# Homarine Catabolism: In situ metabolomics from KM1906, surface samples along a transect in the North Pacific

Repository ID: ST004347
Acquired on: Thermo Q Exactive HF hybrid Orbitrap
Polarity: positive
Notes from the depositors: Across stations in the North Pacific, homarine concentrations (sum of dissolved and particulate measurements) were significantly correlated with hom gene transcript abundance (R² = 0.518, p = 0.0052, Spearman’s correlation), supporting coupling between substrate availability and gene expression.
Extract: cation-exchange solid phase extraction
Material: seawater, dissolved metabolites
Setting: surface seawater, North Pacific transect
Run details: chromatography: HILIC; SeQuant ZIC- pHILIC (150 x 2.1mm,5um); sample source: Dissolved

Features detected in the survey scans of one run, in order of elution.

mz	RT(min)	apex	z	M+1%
170.154	5.70	2.9e4	-	-
78.035	5.71	4.1e4	-	-
357.099	5.71	2.9e4	-	-
120.081	5.71	2.6e4	-	-
113.079	5.73	3.0e4	-	-
67.042	5.74	3.3e4	-	-
144.087	5.74	3.3e4	-	-
149.060	5.74	2.8e4	-	-
155.118	5.74	2.7e4	-	-
360.181	5.74	2.6e4	-	-
367.094	5.76	6.0e4	-	-
335.978	5.76	4.4e4	-	-
244.264	5.76	2.8e4	-	-
219.048	5.76	2.4e4	-	-
124.057	5.76	2.3e4	-	-
125.082	5.76	2.2e4	-	-
139.988	5.77	5.4e4	-	-
141.198	5.77	3.2e4	-	-
120.056	5.77	3.2e4	-	-
127.087	5.77	2.3e4	-	-
140.951	5.77	2.2e4	-	-
318.301	5.77	2.1e4	-	-
140.639	5.79	5.9e4	-	-
141.510	5.79	5.9e4	-	-
125.091	5.79	5.7e4	-	-
144.138	5.79	4.1e4	-	-
388.212	5.79	3.9e4	-	-
133.106	5.79	3.4e4	-	-
164.136	5.79	2.7e4	-	-
324.217	5.79	2.6e4	-	-
288.290	5.79	2.6e4	-	-
111.067	5.79	2.6e4	-	-
112.062	5.80	7.4e4	-	-
105.045	5.80	3.6e4	-	-
313.176	5.80	2.8e4	-	-
112.087	5.80	2.6e4	-	-
264.160	5.80	2.5e4	-	-
708.512	5.82	5.0e4	-	-
171.138	5.82	3.2e4	-	-
141.162	5.83	4.2e4	-	-
140.986	5.83	2.8e4	-	-
382.877	5.83	2.1e4	-	-
123.988	5.83	1.7e4	-	-
384.403	5.85	4.4e4	-	-
398.374	5.85	3.0e4	-	-
105.045	5.86	3.6e4	-	-
133.063	5.88	2.0e4	-	-
118.123	5.90	6.7e4	-	-
89.080	5.90	3.5e4	-	-
536.166	5.90	2.8e4	-	-
198.128	5.90	2.7e4	-	-
339.088	5.90	2.6e4	-	-
191.164	5.90	2.5e4	-	-
302.305	5.90	2.1e4	-	-
428.276	5.91	2.0e4	-	-
68.050	5.91	2.0e4	-	-
102.067	5.93	4.9e4	-	-
198.185	5.93	2.7e4	-	-
312.229	5.93	2.2e4	-	-
183.169	5.93	2.0e4	-	-
113.071	5.93	1.9e4	-	-
340.349	5.93	1.8e4	-	-
153.091	5.93	1.8e4	-	-
284.295	5.93	1.7e4	-	-
128.131	5.94	8.3e4	-	-
135.097	5.94	5.4e4	-	-
166.086	5.94	3.6e4	-	-
121.072	5.96	2.9e4	-	-
273.254	5.96	2.5e4	-	-
173.130	5.96	2.3e4	-	-
199.049	5.96	1.9e4	-	-
355.935	5.96	1.9e4	-	-
158.082	5.96	1.5e4	-	-
246.243	5.99	2.1e4	-	-
97.065	5.99	1.5e4	-	-
213.094	5.99	1.5e4	-	-
108.045	6.00	2.8e4	-	-
155.118	6.00	2.1e4	-	-
210.029	6.00	1.6e4	-	-
105.045	6.02	4.1e4	-	-
135.102	6.02	2.6e4	-	-
170.154	6.02	1.7e4	-	-
186.185	6.03	2.1e4	-	-
316.285	6.03	1.7e4	-	-
141.113	6.05	7.8e4	-	-
195.027	6.05	5.6e4	-	-
116.127	6.05	3.1e4	-	-
460.270	6.05	1.9e4	-	-
268.155	6.05	1.7e4	-	-
158.097	6.05	1.7e4	-	-
104.037	6.05	1.6e4	-	-
428.276	6.05	1.6e4	-	-
126.055	6.06	5.8e4	-	-
164.054	6.06	2.6e4	-	-
475.298	6.06	2.3e4	-	-
230.045	6.06	2.1e4	-	-
230.175	6.06	1.6e4	-	-
178.986	6.08	3.3e4	-	-
225.135	6.08	2.5e4	-	-
193.134	6.08	2.4e4	-	-
131.163	6.08	2.2e4	-	-
212.165	6.08	2.2e4	-	-
552.871	6.08	1.6e4	-	-
275.277	6.08	1.5e4	-	-
297.041	6.09	1.8e4	-	-
416.374	6.09	1.7e4	-	-
229.192	6.09	1.5e4	-	-
356.280	6.11	2.0e4	-	-
140.082	6.11	1.9e4	-	-
200.968	6.11	1.8e4	-	-
107.086	6.11	1.7e4	-	-
198.113	6.11	1.5e4	-	-
114.105	6.13	2.1e4	-	-
192.123	6.13	1.5e4	-	-
164.046	6.14	2.4e4	-	-
142.004	6.14	1.6e4	-	-
181.015	6.14	1.5e4	-	-
230.085	6.16	1.6e4	-	-
493.328	6.17	1.7e4	-	-
482.406	6.17	1.6e4	-	-
218.970	6.19	2.2e4	-	-
183.149	6.19	2.0e4	-	-
236.952	6.20	8.6e4	-	-
126.055	6.20	7.8e4	-	-
120.056	6.20	2.2e4	-	-
302.306	6.20	1.8e4	-	-
137.107	6.22	2.1e4	-	-
141.983	6.22	1.5e4	-	-
358.234	6.24	2.0e4	-	-
432.239	6.24	1.9e4	-	-
146.081	6.24	1.7e4	-	-
128.107	6.24	1.7e4	-	-
227.201	6.24	1.7e4	-	-
399.891	6.24	1.5e4	-	-
126.055	6.27	8.6e4	-	-
158.097	6.27	2.0e4	-	-
113.071	6.27	1.7e4	-	-
162.066	6.28	1.9e4	-	-
189.149	6.28	1.6e4	-	-
318.301	6.30	2.0e4	-	-
156.102	6.30	1.7e4	-	-
278.212	6.31	1.5e4	-	-
287.952	6.33	3.4e4	-	-
251.985	6.33	2.0e4	-	-
166.975	6.33	1.9e4	-	-
139.112	6.33	1.7e4	-	-
255.075	6.33	1.6e4	-	-
297.042	6.33	1.5e4	-	-
126.055	6.34	9.0e4	-	-
117.111	6.34	2.6e4	-	-
382.130	6.34	2.0e4	-	-
128.071	6.34	1.8e4	-	-
197.129	6.34	1.6e4	-	-
234.134	6.34	1.6e4	-	-
153.066	6.36	1.9e4	-	-
371.327	6.36	1.7e4	-	-
288.113	6.36	1.7e4	-	-
225.123	6.36	1.6e4	-	-
256.166	6.38	3.1e4	-	-
240.142	6.39	6.3e4	-	-
140.959	6.39	3.7e4	-	-
258.279	6.39	1.6e4	-	-
117.066	6.39	1.6e4	-	-
229.199	6.39	1.5e4	-	-
211.108	6.41	5.2e4	-	-
150.027	6.41	2.1e4	-	-
63.064	6.41	1.5e4	-	-
680.481	6.42	2.5e4	-	-
218.212	6.42	1.9e4	-	-
82.066	6.42	1.7e4	-	-
262.238	6.42	1.5e4	-	-
143.107	6.44	1.5e4	-	-
132.066	6.45	2.4e4	-	-
188.128	6.48	2.3e4	-	-
209.154	6.48	1.6e4	-	-
394.353	6.48	1.5e4	-	-
166.050	6.50	6.2e4	-	-
234.918	6.50	2.2e4	-	-
425.267	6.50	2.1e4	-	-
315.301	6.52	3.8e4	-	-
242.223	6.52	2.1e4	-	-
208.935	6.53	2.3e4	-	-
104.037	6.53	2.0e4	-	-
256.059	6.53	1.9e4	-	-
396.916	6.55	2.9e4	-	-
148.039	6.56	3.3e4	-	-
401.887	6.56	1.9e4	-	-
100.040	6.56	1.6e4	-	-
334.310	6.56	1.5e4	-	-
322.910	6.58	2.0e4	-	-
316.189	6.58	1.6e4	-	-
180.982	6.59	1.8e4	-	-
182.104	6.61	2.2e4	-	-
168.946	6.61	2.1e4	-	-
181.061	6.61	1.6e4	-	-
188.032	6.63	3.0e4	-	-
148.035	6.64	2.0e4	-	-
240.918	6.64	1.8e4	-	-
133.097	6.66	2.3e4	-	-
438.379	6.66	2.0e4	-	-
